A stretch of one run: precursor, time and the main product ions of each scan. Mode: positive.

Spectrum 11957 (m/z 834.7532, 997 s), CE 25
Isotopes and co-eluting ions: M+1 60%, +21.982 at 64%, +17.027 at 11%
# m/z	Height
86.097	49
184.073	1000
264.269	55
301.852	64
601.518	67

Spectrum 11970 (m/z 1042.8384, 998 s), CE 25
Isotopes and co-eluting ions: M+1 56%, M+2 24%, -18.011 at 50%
# m/z	Height
184.073	1000
1042.842	124

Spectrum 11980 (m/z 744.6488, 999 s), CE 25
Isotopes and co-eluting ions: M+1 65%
# m/z	Height
184.073	1000
603.533	66

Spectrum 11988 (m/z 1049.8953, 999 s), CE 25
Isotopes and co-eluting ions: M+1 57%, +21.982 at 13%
# m/z	Height
86.097	40
184.073	1000

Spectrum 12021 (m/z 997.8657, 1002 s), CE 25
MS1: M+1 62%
# m/z	Height
184.073	1000

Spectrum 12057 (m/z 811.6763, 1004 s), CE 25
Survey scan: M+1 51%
# m/z	Height
81.070	14
86.097	14
95.086	14
184.073	329
507.442	14
521.455	22
529.425	18
535.472	29
543.437	22
557.451	45
569.453	15
577.517	47
583.471	27
811.677	1000

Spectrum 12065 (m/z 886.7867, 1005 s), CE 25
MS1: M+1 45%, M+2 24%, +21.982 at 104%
# m/z	Height
184.073	1000

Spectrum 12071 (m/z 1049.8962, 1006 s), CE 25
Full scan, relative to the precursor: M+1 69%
# m/z	Height
184.073	1000

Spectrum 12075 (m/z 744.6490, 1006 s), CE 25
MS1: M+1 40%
# m/z	Height
184.073	1000
603.535	49

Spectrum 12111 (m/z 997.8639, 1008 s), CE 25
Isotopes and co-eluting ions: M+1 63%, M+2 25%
# m/z	Height
86.097	42
184.073	1000

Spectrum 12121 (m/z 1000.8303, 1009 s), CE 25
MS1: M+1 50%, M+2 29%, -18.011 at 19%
# m/z	Height
81.070	68
86.097	43
95.086	48
109.101	45
121.101	49
131.085	42
184.073	1000
185.077	218
186.077	125

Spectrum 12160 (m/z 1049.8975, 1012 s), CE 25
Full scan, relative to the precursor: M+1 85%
# m/z	Height
86.097	40
184.073	1000

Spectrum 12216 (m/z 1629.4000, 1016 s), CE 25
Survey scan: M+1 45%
# m/z	Height
569.452	51
571.469	65
597.484	49
799.677	179
800.680	165
825.692	968
826.695	1000
851.708	358
852.711	420

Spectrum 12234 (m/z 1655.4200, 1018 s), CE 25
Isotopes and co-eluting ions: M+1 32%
# m/z	Height
569.454	67
570.454	46
571.469	48
575.503	51
597.484	87
598.486	47
825.692	654
826.695	628
851.708	991
852.711	1000
877.721	96
878.727	101

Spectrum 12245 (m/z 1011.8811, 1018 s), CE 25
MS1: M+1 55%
# m/z	Height
86.097	41
184.073	1000

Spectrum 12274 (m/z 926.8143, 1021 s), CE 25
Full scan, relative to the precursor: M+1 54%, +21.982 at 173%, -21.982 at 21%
# m/z	Height
81.070	607
95.085	812
97.102	543
100.132	505
146.872	451
156.811	427
184.073	850
301.852	1000
579.527	795
580.527	453
581.538	539
819.628	482
868.303	529
926.819	667

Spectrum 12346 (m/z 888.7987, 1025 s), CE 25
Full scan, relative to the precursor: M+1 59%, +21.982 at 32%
# m/z	Height
81.070	869
95.085	773
184.072	919
250.251	683
313.271	422
516.049	433
589.510	1000
602.519	564
617.548	558

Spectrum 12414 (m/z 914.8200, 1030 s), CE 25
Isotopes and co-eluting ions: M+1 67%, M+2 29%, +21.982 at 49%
# m/z	Height
109.101	652
111.117	348
184.073	1000
214.114	723
214.138	718
301.847	376
327.130	332
445.738	379
469.398	332
585.614	385
617.544	454
664.324	357

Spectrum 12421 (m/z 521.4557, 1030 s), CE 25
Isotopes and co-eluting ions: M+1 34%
# m/z	Height
81.070	138
83.086	122
85.102	100
95.086	219
97.101	101
107.086	25
109.101	145
111.117	55
121.101	94
123.117	85
135.116	89
137.132	45
149.132	36
183.174	46
211.205	56
219.210	25
237.220	54
264.268	54
265.276	50
285.242	29
503.500	111
521.452	1000

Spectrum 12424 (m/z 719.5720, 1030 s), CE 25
# m/z	Height
184.073	213
185.077	41
351.229	471
578.523	31
719.572	1000

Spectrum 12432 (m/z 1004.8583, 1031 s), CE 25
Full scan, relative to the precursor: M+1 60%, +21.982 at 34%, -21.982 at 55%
# m/z	Height
81.070	879
95.086	1000
96.922	385
109.102	672
121.101	490
135.116	410
184.073	462
264.268	873
565.250	386
636.810	381

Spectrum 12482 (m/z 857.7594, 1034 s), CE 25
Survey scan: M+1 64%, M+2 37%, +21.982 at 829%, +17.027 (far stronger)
# m/z	Height
81.070	255
83.086	205
95.086	300
97.101	201
109.101	193
111.117	96
121.101	190
123.117	114
135.117	192
137.132	64
149.132	98
237.221	87
247.242	66
265.252	192
311.257	93
339.289	169
501.466	120
529.497	69
575.502	1000
603.534	523
839.746	68
857.751	978

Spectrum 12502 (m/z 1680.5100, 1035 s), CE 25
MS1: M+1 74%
# m/z	Height
81.070	59
83.086	50
95.086	79
97.101	49
109.101	50
135.117	41
237.221	44
265.252	87
523.471	92
549.487	1000
550.490	485
575.502	809
576.505	431
577.518	452
578.522	250
603.534	389
604.537	215

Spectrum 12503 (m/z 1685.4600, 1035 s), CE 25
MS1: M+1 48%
# m/z	Height
549.487	53
571.468	82
572.473	40
597.485	78
827.708	170
828.711	156
853.723	1000
854.727	988
879.739	330
880.742	353

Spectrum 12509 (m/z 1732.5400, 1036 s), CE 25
# m/z	Height
81.070	50
83.086	41
95.086	67
135.117	45
237.220	40
265.252	75
549.486	54
575.502	1000
576.505	527
577.517	41
601.517	82
602.519	48
603.533	504
604.537	269

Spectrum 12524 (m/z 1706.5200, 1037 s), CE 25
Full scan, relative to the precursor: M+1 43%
# m/z	Height
81.070	62
83.086	55
95.086	83
97.101	48
109.101	49
121.101	44
135.117	54
237.221	46
265.252	91
549.487	425
550.490	203
575.502	1000
576.505	523
577.518	242
578.521	115
601.517	62
602.521	40
603.533	471
604.537	251

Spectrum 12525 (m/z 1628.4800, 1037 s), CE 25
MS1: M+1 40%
# m/z	Height
81.070	56
83.086	54
95.086	82
97.101	40
109.101	60
239.236	72
265.252	46
523.471	625
524.475	318
549.487	1000
550.490	552
551.502	300
552.507	146
575.502	154
576.505	103
577.518	541
578.521	293
603.534	60

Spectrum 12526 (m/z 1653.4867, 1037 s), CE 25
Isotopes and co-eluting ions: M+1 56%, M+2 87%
# m/z	Height
95.086	53
265.252	48
523.471	280
549.487	1000
551.502	128
575.502	431
577.518	560
603.534	176

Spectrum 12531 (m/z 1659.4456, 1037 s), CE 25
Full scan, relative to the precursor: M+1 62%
# m/z	Height
549.487	65
571.469	110
572.472	51
597.484	52
599.499	52
827.708	667
828.711	633
853.723	969
854.727	1000
879.738	95
880.743	110

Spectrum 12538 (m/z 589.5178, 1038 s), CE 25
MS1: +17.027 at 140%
# m/z	Height
79.055	19
81.070	169
83.086	151
85.102	26
93.070	44
95.086	214
97.101	139
107.086	43
109.101	119
111.117	67
121.101	135
123.117	56
135.117	139
137.132	35
149.132	61
151.148	29
163.148	25
233.226	30
247.242	22
251.236	76
265.252	75
589.515	1000

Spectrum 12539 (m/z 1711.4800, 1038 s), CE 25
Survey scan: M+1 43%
# m/z	Height
571.470	51
575.502	73
597.484	128
598.487	77
599.500	41
625.514	56
853.723	697
854.727	675
879.739	989
880.742	1000
905.754	71
906.760	78

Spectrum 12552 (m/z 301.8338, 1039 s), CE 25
# m/z	Height
88.076	527
127.075	468
159.993	424
204.131	559
267.194	909
284.294	1000

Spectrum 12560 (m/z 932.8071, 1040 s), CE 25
# m/z	Height
85.102	41
102.128	1000
649.517	53

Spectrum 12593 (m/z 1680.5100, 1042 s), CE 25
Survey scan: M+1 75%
# m/z	Height
83.086	75
95.086	105
109.101	76
121.101	49
135.117	59
237.221	73
239.236	67
265.253	97
313.272	65
523.470	98
549.487	768
550.489	423
551.500	216
552.506	134
575.501	1000
576.507	492
577.518	717
578.519	367
601.517	158
602.522	91
603.533	189
604.534	132

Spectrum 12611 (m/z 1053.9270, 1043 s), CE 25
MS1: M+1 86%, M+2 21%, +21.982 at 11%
# m/z	Height
86.097	43
184.073	1000

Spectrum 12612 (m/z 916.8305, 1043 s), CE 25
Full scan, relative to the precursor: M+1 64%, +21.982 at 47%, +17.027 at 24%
# m/z	Height
81.071	577
83.086	503
93.070	533
102.128	683
121.101	588
123.116	559
134.949	500
134.963	483
163.146	481
184.074	728
301.854	1000
339.291	521
482.798	506
517.746	520
603.528	671
789.574	510

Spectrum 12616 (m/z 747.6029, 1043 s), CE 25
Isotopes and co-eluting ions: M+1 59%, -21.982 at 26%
# m/z	Height
184.073	183
185.077	26
369.351	19
379.260	408
606.552	17
747.603	1000

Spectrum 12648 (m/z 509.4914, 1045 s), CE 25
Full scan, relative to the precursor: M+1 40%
# m/z	Height
81.070	82
83.086	77
85.102	1000
95.086	158
97.101	71
99.117	165
109.101	119
113.132	78
123.117	68
127.148	55
141.163	44
211.205	102
509.497	852

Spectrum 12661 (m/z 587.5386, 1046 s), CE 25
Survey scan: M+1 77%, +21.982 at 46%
# m/z	Height
79.055	90
81.070	509
83.086	745
85.102	282
93.070	125
95.086	583
97.101	744
107.086	126
109.101	369
111.117	352
119.086	71
121.101	242
123.117	186
125.132	98
133.101	65
135.117	174
137.132	95
149.132	100
151.148	65
163.148	59
305.283	92
587.530	1000

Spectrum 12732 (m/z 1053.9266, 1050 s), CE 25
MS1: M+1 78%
# m/z	Height
184.073	1000

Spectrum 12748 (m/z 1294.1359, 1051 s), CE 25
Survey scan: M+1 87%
# m/z	Height
303.229	184
645.556	134
671.572	1000

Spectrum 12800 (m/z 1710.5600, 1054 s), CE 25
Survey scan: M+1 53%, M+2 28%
# m/z	Height
95.086	49
265.252	64
551.502	247
552.506	114
577.517	1000
578.521	512
603.533	333
604.537	194

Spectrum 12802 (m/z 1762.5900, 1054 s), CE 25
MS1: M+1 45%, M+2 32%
# m/z	Height
95.086	51
265.252	90
577.518	428
578.521	209
603.533	1000
604.537	536

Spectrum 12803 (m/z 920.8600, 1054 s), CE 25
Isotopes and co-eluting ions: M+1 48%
# m/z	Height
88.112	1000
95.086	47
649.518	222
663.532	105

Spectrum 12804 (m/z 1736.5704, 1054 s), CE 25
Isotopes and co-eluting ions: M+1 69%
# m/z	Height
81.070	43
83.086	41
95.086	59
265.252	89
551.502	64
577.517	1000
578.521	513
603.533	757
604.537	430

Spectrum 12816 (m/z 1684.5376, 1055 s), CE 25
# m/z	Height
95.086	57
239.236	55
265.252	44
549.487	44
551.502	562
552.506	292
577.518	1000
578.521	522
603.533	136
604.537	81

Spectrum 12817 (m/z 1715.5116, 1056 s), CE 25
# m/z	Height
577.518	105
578.521	56
599.500	158
600.502	74
625.515	63
855.739	667
856.742	626
881.755	929
882.757	1000
907.769	73
908.774	77

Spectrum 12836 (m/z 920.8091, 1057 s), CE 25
# m/z	Height
88.112	1000
635.501	41
649.517	151
663.533	67

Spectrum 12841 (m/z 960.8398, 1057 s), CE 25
# m/z	Height
102.128	1000
677.548	83

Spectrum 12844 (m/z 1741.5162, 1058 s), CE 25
# m/z	Height
577.517	69
599.500	106
600.503	56
603.533	48
625.515	95
626.518	55
855.739	141
856.743	135
881.755	1000
882.758	993
907.770	294
908.773	319

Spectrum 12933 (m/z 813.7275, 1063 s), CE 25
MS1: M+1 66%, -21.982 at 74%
# m/z	Height
85.102	9
184.073	37
509.491	6
535.507	6
537.523	6
813.728	1000

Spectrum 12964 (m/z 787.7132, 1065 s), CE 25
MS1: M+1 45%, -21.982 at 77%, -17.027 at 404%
# m/z	Height
85.102	14
184.073	160
185.076	16
509.493	13
531.475	8
537.522	12
559.503	7
787.712	1000

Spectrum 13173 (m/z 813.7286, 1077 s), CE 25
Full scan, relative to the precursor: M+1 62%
# m/z	Height
184.073	270
279.268	18
557.489	13
813.728	1000

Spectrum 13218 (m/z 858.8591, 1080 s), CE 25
# m/z	Height
85.101	45
95.085	48
97.101	41
184.073	82
252.268	320
254.283	115
576.606	79
601.513	55
602.622	1000
604.636	178
620.633	126

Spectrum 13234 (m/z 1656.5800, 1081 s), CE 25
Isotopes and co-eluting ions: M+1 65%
# m/z	Height
83.086	61
85.102	240
97.101	78
99.117	49
111.117	41
537.523	519
538.526	274
551.504	53
563.539	1000
564.542	538
577.517	182
578.523	109
589.556	100
590.560	56

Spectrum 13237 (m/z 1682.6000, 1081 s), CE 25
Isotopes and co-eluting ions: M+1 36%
# m/z	Height
81.070	43
83.086	100
85.102	177
95.086	60
97.101	115
99.117	45
111.117	66
537.523	249
538.526	120
563.538	1000
564.542	502
577.518	190
578.521	99
589.554	403
590.558	241
591.569	69
603.532	59

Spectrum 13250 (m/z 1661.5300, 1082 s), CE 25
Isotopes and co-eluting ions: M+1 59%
# m/z	Height
815.744	108
816.748	102
841.760	998
842.763	1000
867.775	277
868.779	290

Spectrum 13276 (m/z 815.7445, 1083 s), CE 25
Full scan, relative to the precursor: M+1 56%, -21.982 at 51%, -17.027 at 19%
# m/z	Height
85.101	14
184.073	68
537.523	23
559.506	13
815.744	1000

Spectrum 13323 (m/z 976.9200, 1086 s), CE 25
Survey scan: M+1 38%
# m/z	Height
88.112	1000

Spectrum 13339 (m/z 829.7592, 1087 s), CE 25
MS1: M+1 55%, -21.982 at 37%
# m/z	Height
85.101	12
184.073	16
551.539	15
573.518	9
829.759	1000

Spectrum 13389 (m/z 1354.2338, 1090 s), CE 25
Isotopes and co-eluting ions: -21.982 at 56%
# m/z	Height
333.276	195
675.603	78
701.619	1000

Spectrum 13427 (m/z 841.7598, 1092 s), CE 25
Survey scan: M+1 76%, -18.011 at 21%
# m/z	Height
85.101	10
95.086	5
184.073	11
307.300	6
563.540	8
566.557	6
567.559	9
568.561	9
585.521	7
841.759	1000

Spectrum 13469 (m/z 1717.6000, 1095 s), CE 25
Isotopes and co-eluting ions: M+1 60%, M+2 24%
# m/z	Height
843.775	72
844.779	63
869.791	1000
870.794	997
895.807	180
896.810	194

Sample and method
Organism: Homo sapiens
MS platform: ABI Sciex 6600 TripleTOF
Study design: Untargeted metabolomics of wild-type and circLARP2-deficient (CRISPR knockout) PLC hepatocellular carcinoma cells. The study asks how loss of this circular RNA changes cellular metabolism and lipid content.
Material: Cultured cells
Strain: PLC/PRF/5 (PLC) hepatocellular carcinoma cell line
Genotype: wild type
Sample: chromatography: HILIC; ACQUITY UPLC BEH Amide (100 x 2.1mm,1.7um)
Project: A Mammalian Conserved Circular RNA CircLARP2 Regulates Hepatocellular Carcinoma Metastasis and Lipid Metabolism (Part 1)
